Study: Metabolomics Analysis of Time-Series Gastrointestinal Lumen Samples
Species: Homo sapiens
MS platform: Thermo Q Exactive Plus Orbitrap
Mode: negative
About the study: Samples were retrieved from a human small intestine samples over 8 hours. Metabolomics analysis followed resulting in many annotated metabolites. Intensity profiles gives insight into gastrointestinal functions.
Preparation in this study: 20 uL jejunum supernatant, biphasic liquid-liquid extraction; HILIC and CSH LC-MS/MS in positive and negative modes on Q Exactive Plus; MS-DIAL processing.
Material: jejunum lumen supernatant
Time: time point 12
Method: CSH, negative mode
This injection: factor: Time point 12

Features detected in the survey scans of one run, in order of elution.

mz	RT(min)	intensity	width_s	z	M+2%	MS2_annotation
212.015	1.48	1.4e6	6	-	-
154.946	1.49	2.1e6	3	-	-
227.200	1.51	1.8e7	4	1	1
172.956	1.51	3.6e6	6	-	-	C7H3Cl2O-
171.101	1.52	2.2e6	3	1	-
607.383	1.52	1.6e6	4	1	7
367.242	1.52	1.3e6	5	1	38
313.216	1.56	9.6e6	3	1	3
212.130	1.56	1.5e6	28	-	-
580.360	1.56	3.3e7	4	1	6
566.344	1.56	2.6e6	4	1	7	LPC 18:1, C26H52NO7P [M+HCOO]-
478.292	1.59	3.7e6	3	1	7	LPE 18:1, C23H46NO7P [M-H]-
655.471	1.59	5.9e6	3	1	14	C44H63O4-
327.231	1.60	3.0e8	4	1	3
425.215	1.60	3.6e6	4	1	44
363.208	1.60	3.4e6	4	1	39
283.242	1.60	3.2e6	4	1	-
423.219	1.60	2.5e6	4	1	-
409.234	1.61	3.5e6	4	1	-
501.196	1.61	1.4e6	4	1	26
212.018	1.61	1.4e6	8	-	-
677.452	1.61	1.3e6	3	1	-	C44H62NaO4-
411.273	1.62	1.1e7	3	1	4
397.257	1.62	1.7e6	3	1	-
387.229	1.63	4.2e6	3	1	31
154.946	1.65	2.0e6	3	-	-
313.216	1.66	8.6e6	3	1	3
436.281	1.66	2.8e6	3	1	-	C21H43NO6P-
435.273	1.66	1.2e6	3	-	-
212.015	1.68	1.3e6	2	1	-
253.216	1.69	1.3e8	4	1	2
568.360	1.69	2.5e6	4	-	-
349.204	1.69	2.3e6	4	1	78
335.219	1.69	2.5e6	4	1	-
411.273	1.71	3.3e6	3	1	4
172.956	1.75	3.9e6	10	-	-	C7H3Cl2O-
154.946	1.75	2.6e6	7	-	-
301.216	1.75	1.6e6	3	1	-
568.360	1.76	9.6e6	3	1	6
241.216	1.77	2.3e6	4	1	-
385.234	1.79	8.5e6	4	1	-
401.215	1.79	6.6e6	4	-	-
399.219	1.79	4.9e6	4	-	-
341.205	1.79	1.4e6	4	-	-
303.231	1.80	8.7e8	4	1	3	C20H31O2-
629.453	1.80	8.5e6	3	1	10	C40H62NaO4-
635.505	1.80	1.5e6	4	1	-
607.471	1.80	2.7e7	3	1	10	C40H63O4-
339.208	1.80	3.3e6	4	-	-
361.190	1.80	1.3e6	4	-	-
371.219	1.81	1.9e6	4	1	-
400.222	1.81	1.4e6	4	-	-
212.014	1.82	1.2e6	6	-	-
403.210	1.83	2.3e6	4	1	-
402.218	1.83	1.9e6	4	-	-
477.196	1.83	1.4e6	6	1	37
462.297	1.83	1.4e6	3	1	-
387.274	1.85	4.9e6	4	1	3
363.229	1.86	1.7e6	3	1	36
172.956	1.87	3.3e6	4	-	-
154.946	1.87	2.3e6	4	-	-
212.083	1.87	2.1e6	4	-	-
241.216	1.89	1.1e7	3	1	-
212.131	1.89	1.4e6	9	-	-
212.065	1.89	1.3e6	2	-	-
212.015	1.92	1.3e6	4	-	-
345.240	1.92	1.2e6	3	-	-
279.231	1.93	1.7e9	4	1	2
559.471	1.93	4.4e7	3	1	8
361.234	1.93	1.6e7	4	1	-
375.219	1.93	1.2e7	5	1	-
581.453	1.93	1.0e7	4	1	12	C36H62NaO4-
347.218	1.93	3.2e6	5	1	-
315.208	1.93	2.8e6	2	-	-
280.151	1.93	2.2e6	3	-	-
280.521	1.93	1.9e6	3	-	-
277.952	1.93	1.9e6	3	-	-
611.505	1.93	1.5e6	4	1	-
325.237	1.93	1.9e6	4	-	-
280.517	1.93	1.2e6	3	-	-
301.216	1.94	1.8e6	5	-	-
377.215	1.96	6.8e6	5	1	25
387.273	1.96	2.1e6	3	1	-
461.289	1.99	1.7e6	3	1	-
437.244	1.99	1.3e6	3	1	34
329.247	2.00	2.7e7	3	1	3
582.376	2.01	1.2e6	3	1	-
437.289	2.02	1.4e6	3	1	-
212.133	2.05	1.2e6	5	1	4
413.289	2.08	8.8e7	3	1	4
389.245	2.08	2.3e7	3	1	32
141.015	2.08	4.4e6	52	1	-
399.273	2.09	1.4e7	3	1	4
212.017	2.09	1.4e6	11	1	3
621.508	2.09	1.3e6	3	1	13
267.232	2.10	2.7e7	3	1	2
437.289	2.11	7.4e6	3	1	4
413.246	2.11	2.7e6	3	1	27
172.956	2.15	3.8e6	13	-	-	C7H3Cl2O-
154.946	2.15	2.5e6	13	-	-
212.064	2.16	2.0e6	23	-	-
582.375	2.18	4.6e7	4	1	6	LPC 18:0, C26H54NO7P [M+CH3COO]-
508.338	2.18	1.3e6	4	1	-	C25H51NO7P-
568.360	2.19	3.6e6	4	1	7
561.378	2.19	1.2e6	4	1	9
413.289	2.20	3.6e7	3	1	4
399.273	2.20	5.8e6	3	1	6
389.245	2.20	5.7e6	4	1	30
659.523	2.21	1.7e6	2	1	13
480.307	2.22	1.3e7	4	1	5
305.247	2.22	1.8e8	3	1	2
401.235	2.22	3.2e6	3	1	93
611.502	2.22	1.2e6	3	1	-	C40H67O4-
387.250	2.24	2.0e6	4	1	-
212.129	2.24	1.5e6	20	1	-
479.212	2.24	1.2e6	3	1	15
401.289	2.25	1.4e6	3	1	-
212.019	2.26	1.2e6	4	-	-
141.015	2.28	4.2e6	9	-	-
232.923	2.29	1.1e6	4	-	-
258.250	2.33	3.1e7	3	1	-
353.215	2.33	7.5e6	5	1	33
323.219	2.33	2.5e6	5	1	-
337.235	2.34	1.9e7	5	1	3
533.453	2.34	8.6e6	4	1	3
514.490	2.34	1.4e6	3	1	-
212.018	2.34	1.4e6	7	-	-
615.456	2.34	1.4e6	4	1	-
255.232	2.34	1.4e9	4	1	2
511.471	2.34	3.6e7	3	1	7
351.219	2.35	1.1e7	5	1	-
301.237	2.35	2.3e6	4	1	-
587.506	2.35	1.9e6	5	1	-
254.113	2.35	1.7e6	3	-	-
256.358	2.35	1.5e6	4	-	-
305.247	2.37	1.6e7	3	1	3	C20H34O2 [M-H]-
212.131	2.37	1.5e6	12	-	-
141.015	2.43	4.5e6	10	-	-
154.946	2.43	2.4e6	4	-	-
172.956	2.45	3.5e6	9	-	-	C7H3Cl2O-
232.923	2.45	1.2e6	8	-	-
208.933	2.46	1.2e6	8	-	-
154.946	2.49	2.4e6	3	-	-
365.245	2.51	2.1e6	3	1	103
212.017	2.51	1.4e6	5	-	-
389.289	2.52	7.4e6	3	1	-
379.230	2.53	8.1e6	8	-	-
611.523	2.53	2.4e6	2	1	-
381.226	2.53	2.1e6	3	1	-
464.312	2.54	4.1e6	3	1	-	C23H47NO6P-
331.263	2.54	5.7e6	3	1	-
587.491	2.54	1.9e6	4	-	-
327.253	2.55	3.2e6	5	-	-
466.297	2.55	1.9e6	4	-	-
282.269	2.56	4.8e6	4	-	-
282.550	2.56	3.3e6	2	-	-
279.954	2.56	3.1e6	3	-	-
614.524	2.56	1.9e6	4	-	-
563.502	2.56	1.7e8	4	1	8	C36H67O4-
282.338	2.57	4.7e6	4	-	-
140.876	2.57	2.0e6	3	-	-
347.256	2.57	1.2e6	6	-	-
281.247	2.58	4.0e9	4	1	2
377.235	2.58	2.3e7	5	1	-
363.250	2.58	2.3e7	6	1	-
585.484	2.58	1.9e7	5	1	-	C36H66NaO4-
317.223	2.58	8.1e6	4	1	37
613.521	2.58	4.6e6	4	-	-
667.488	2.59	1.4e6	6	-	-
349.235	2.60	2.9e6	7	-	-
380.234	2.60	1.7e6	2	-	-
381.226	2.61	1.9e6	3	-	-
389.289	2.65	8.7e6	3	1	-
365.245	2.65	1.5e6	3	1	-
172.956	2.66	2.8e6	5	-	-	C7H3Cl2O-
154.946	2.66	2.0e6	5	-	-
212.018	2.69	1.4e6	10	-	-
637.539	2.70	4.3e6	4	1	10
141.015	2.71	5.2e6	10	-	-
415.305	2.71	5.3e8	3	1	4
398.289	2.71	2.8e6	3	1	-
401.289	2.72	6.8e7	4	1	4
391.261	2.72	5.2e7	5	1	31
269.248	2.74	4.5e6	6	1	-
303.232	2.74	1.9e6	4	1	-
212.015	2.76	1.3e6	6	-	-
465.302	2.78	7.4e7	3	1	3
639.268	2.78	1.5e6	3	1	28
591.388	2.80	7.7e6	3	1	9
307.263	2.80	5.8e6	3	1	-
398.289	2.83	1.2e6	2	1	-
415.305	2.84	2.4e8	3	1	4
401.289	2.84	3.3e7	3	1	3
391.261	2.84	2.6e7	3	1	32
625.539	2.84	5.4e6	2	1	12
141.015	2.84	5.3e6	8	-	-
351.250	2.84	1.7e6	2	1	-
212.128	2.84	1.5e6	11	-	-
269.248	2.84	4.0e7	3	1	2
365.235	2.85	1.2e6	3	1	92
154.946	2.87	2.0e6	9	-	-
172.956	2.90	3.1e6	12	-	-
232.923	2.90	1.3e6	11	-	-
154.946	2.91	2.3e6	5	-	-
141.015	2.92	4.9e6	4	-	-
403.305	2.95	7.4e6	3	1	3
379.261	2.95	2.7e6	3	1	33
605.404	2.95	1.6e6	2	1	8
212.019	2.97	1.4e6	13	1	-
208.933	3.00	1.1e6	10	-	-
295.263	3.02	6.1e6	4	1	2
461.248	3.05	1.1e6	3	2	-
403.305	3.05	2.3e8	3	1	4
389.289	3.05	2.8e7	3	1	-
379.260	3.05	1.8e7	3	1	31
269.247	3.05	4.0e6	3	1	-
392.290	3.06	2.6e6	36	-	-
377.271	3.06	2.4e6	4	1	-
208.933	3.11	1.3e6	5	-	-
461.247	3.11	4.6e6	2	2	-
923.503	3.11	2.8e6	3	1	15	C45H81O15P2-
441.248	3.15	1.6e6	3	1	-
417.204	3.15	1.5e6	2	1	36
381.227	3.15	1.1e6	3	1	-
141.015	3.17	5.7e6	12	-	-
212.015	3.18	1.3e6	2	-	-
391.287	3.19	1.1e7	36	-	-
367.242	3.19	6.3e6	5	1	38
212.131	3.19	1.6e6	33	-	-
501.322	3.19	1.2e6	4	1	-
457.315	3.19	2.5e7	3	1	4
433.271	3.19	8.2e6	2	1	37
681.565	3.19	1.9e6	2	1	-
283.263	3.20	9.2e8	2	1	2
365.266	3.20	1.9e7	3	1	3
379.251	3.20	1.4e7	3	1	-
567.534	3.20	1.3e7	2	1	9
615.537	3.20	3.7e6	3	1	14
351.250	3.20	2.8e6	3	1	-
468.313	3.20	1.5e6	2	1	-
589.516	3.21	5.6e6	2	1	7
329.269	3.21	2.1e6	3	1	53
212.019	3.21	1.5e6	6	-	-
447.269	3.21	1.1e6	4	-	-
381.246	3.22	4.4e6	4	1	19
154.946	3.23	1.6e6	2	-	-
417.321	3.23	2.6e6	3	1	-
784.517	3.25	1.5e6	2	1	-
760.517	3.26	1.2e6	2	1	-
309.279	3.29	6.5e7	3	1	2
405.266	3.29	2.1e6	3	1	65
141.015	3.30	5.4e6	6	-	-
734.534	3.30	1.3e6	2	1	17
212.015	3.30	1.3e6	3	-	-
417.321	3.31	6.7e6	3	1	3
393.276	3.31	1.9e6	3	1	29
760.517	3.33	3.0e6	2	1	16
141.015	3.36	5.6e6	3	-	-
710.535	3.38	3.3e6	2	1	16
760.517	3.38	1.3e6	2	1	-
212.017	3.44	1.4e6	10	-	-
141.015	3.44	5.6e6	3	-	-
141.015	3.48	5.5e6	2	-	-
297.279	3.48	2.6e6	2	1	-
762.533	3.50	3.2e6	2	1	18
141.015	3.54	5.7e6	6	-	-
712.550	3.58	2.2e6	3	1	10
762.533	3.58	8.2e6	3	1	16
738.506	3.58	1.8e6	3	1	12	C41H74NO8P [M-H]-
212.019	3.61	1.2e6	3	1	-
212.132	3.62	1.2e6	3	1	-
712.550	3.66	9.7e6	3	1	13
212.130	3.68	1.5e6	11	-	-
744.523	3.71	1.5e6	2	1	16
141.015	3.74	5.9e6	8	-	-
212.129	3.76	1.4e6	7	-	-
311.294	3.78	7.2e7	3	1	2
393.297	3.78	2.6e6	3	1	2
407.282	3.78	2.4e6	3	1	72
794.507	3.82	3.7e6	3	1	14
337.310	3.83	1.4e6	3	1	-
212.018	3.85	1.4e6	7	-	-
141.015	3.88	6.2e6	7	-	-
212.128	3.89	1.2e6	2	1	-
778.513	3.90	1.5e6	3	1	15
212.018	3.91	1.4e6	3	-	-
212.015	3.98	1.3e6	10	1	4
915.596	3.99	1.7e6	2	1	15
951.573	3.99	1.3e6	3	1	49
746.538	4.03	4.5e6	3	1	16
611.407	4.06	4.1e6	3	1	35
635.451	4.06	2.0e6	3	1	9
325.310	4.08	2.0e6	3	1	-
141.015	4.10	6.3e6	10	-	-
141.015	4.14	6.3e6	3	-	-
212.128	4.25	1.2e6	5	1	-
141.015	4.30	6.5e6	10	-	-
515.393	4.32	2.7e6	3	1	6
212.015	4.32	1.3e6	6	-	-
141.015	4.33	6.5e6	3	-	-
339.325	4.42	1.6e7	3	1	3
417.336	4.43	3.0e6	3	1	6
212.131	4.45	1.5e6	38	-	-
212.083	4.48	2.3e6	9	-	-
212.018	4.49	1.5e6	7	1	-
141.015	4.50	6.5e6	9	-	-
788.543	4.50	1.5e6	4	1	15
885.548	4.54	3.5e6	4	1	15
212.015	4.54	1.3e6	3	-	-
212.015	4.58	1.2e6	3	-	-
814.558	4.59	2.3e6	5	1	16	PC 34:3, C42H78NO8P [M+CH3COO]-
838.558	4.62	4.6e6	4	1	15	PC 36:5, C44H78NO8P [M+CH3COO]-
861.548	4.62	1.4e6	4	1	15	PI 36:2, C45H83O13P [M-H]-
212.130	4.68	1.5e6	11	-	-
840.574	4.71	5.4e6	3	1	15
158.974	4.75	1.4e6	135	-	-
353.341	4.77	4.0e6	3	1	4
814.558	4.79	4.0e6	4	1	13	PC 34:3, C42H78NO8P [M+CH3COO]-
212.133	4.79	1.4e6	8	1	4
864.574	4.84	4.0e6	4	1	19	PC 38:6, C46H80NO8P [M+CH3COO]-
141.015	4.85	8.2e6	5	1	-
369.239	4.87	2.3e6	5	1	-
505.373	4.88	1.1e7	8	1	-
463.327	4.88	2.9e6	8	1	9
750.527	4.88	1.9e6	3	1	37
293.175	4.88	1.1e6	24	-	-
331.266	4.89	2.8e6	4	1	-
377.271	4.90	9.7e6	3	1	6
172.956	4.90	5.6e6	4	-	-
154.946	4.90	3.8e6	4	-	-
367.243	4.91	6.2e6	5	1	-
232.923	4.91	1.5e6	5	-	-
141.015	4.92	8.0e6	18	-	-
790.559	4.97	4.5e6	4	1	14
840.574	5.02	1.9e7	4	1	16
826.559	5.02	1.8e6	4	1	17
863.563	5.02	1.7e6	3	1	19	PI 36:1, C45H85O13P [M-H]-
866.590	5.04	1.2e6	4	1	21	PC 38:5, C46H82NO8P [M+CH3COO]-
212.020	5.06	1.3e6	7	-	-
749.532	5.08	4.9e7	4	1	12	PG 34:0, C40H79O10P [M-H]-
816.574	5.08	3.1e7	4	1	13	PC 34:2, C42H80NO8P [M+CH3COO]-
802.558	5.08	3.1e6	5	1	14
212.130	5.09	1.6e6	41	1	-
212.016	5.09	1.6e6	14	-	-
775.595	5.12	3.7e6	5	1	13	C40H81N2O6P [M+CH3COO]-
367.357	5.15	1.3e7	4	1	4
212.020	5.21	1.3e6	5	-	-
141.015	5.24	7.6e6	2	-	-
842.590	5.25	1.0e7	5	1	14
491.358	5.25	3.5e6	7	-	-
828.574	5.25	1.4e6	4	1	-
804.574	5.25	1.2e6	5	1	12
212.017	5.26	1.6e6	11	-	-
212.127	5.28	1.4e6	10	1	-
141.015	5.30	7.9e6	3	-	-
154.946	5.34	1.9e6	23	-	-
172.956	5.35	2.8e6	23	-	-
481.329	5.36	1.3e6	6	1	-
141.015	5.38	7.7e6	4	-	-
367.243	5.46	2.3e6	15	1	37
158.974	5.46	1.4e6	23	-	-
212.064	5.49	2.8e6	12	-	-
212.014	5.49	1.4e6	6	-	-
509.375	5.51	5.6e6	3	1	31
792.574	5.52	1.3e6	4	1	11
473.398	5.53	1.0e8	4	1	7	C31H53O3-
519.404	5.53	1.2e7	3	1	6
381.372	5.53	2.3e6	3	1	-
533.420	5.53	1.5e6	4	1	-
118.349	5.53	1.2e6	4	-	-
818.590	5.56	2.9e7	6	1	13
804.574	5.56	2.7e6	6	1	-
212.017	5.56	1.6e6	20	-	-
212.014	5.58	1.2e6	7	-	-
463.327	5.62	2.1e6	17	-	-
212.130	5.63	1.6e6	22	-	-
868.605	5.65	1.6e6	4	1	16	PC 38:4, C46H84NO8P [M+CH3COO]-
572.480	5.68	1.8e6	4	1	33
596.524	5.68	1.2e6	5	1	10	Cer 34:1;O2, C34H67NO3 [M+CH3COO]-
172.956	5.69	2.4e6	22	-	-
212.133	5.71	1.2e6	2	-	-
141.015	5.73	8.3e6	22	-	-
844.605	5.75	8.1e6	5	1	14	PC 36:2, C44H84NO8P [M+CH3COO]-
154.946	5.78	1.7e6	23	-	-
563.340	5.81	3.0e6	4	1	15
599.317	5.81	2.1e6	4	1	39
212.127	5.82	1.2e6	3	-	-
212.131	5.85	1.5e6	5	1	-
141.015	5.87	7.9e6	5	-	-
906.633	5.87	1.8e6	4	1	20
212.015	5.87	1.4e6	8	-	-
212.128	5.87	1.3e6	5	-	-
395.388	5.91	1.6e6	4	1	4
870.621	5.91	1.2e6	5	1	16	PC 38:3, C46H86NO8P [M+CH3COO]-
141.015	5.94	7.7e6	2	-	-
141.015	5.97	7.3e6	2	-	-
141.015	6.00	8.6e6	13	-	-
610.540	6.03	2.1e7	4	1	9	Cer 35:1;O2, C35H69NO3 [M+CH3COO]-
596.524	6.03	7.8e6	4	1	8	Cer 35:1;O2, C35H69NO3 [M+HCOO]-
550.518	6.03	2.2e6	4	1	8
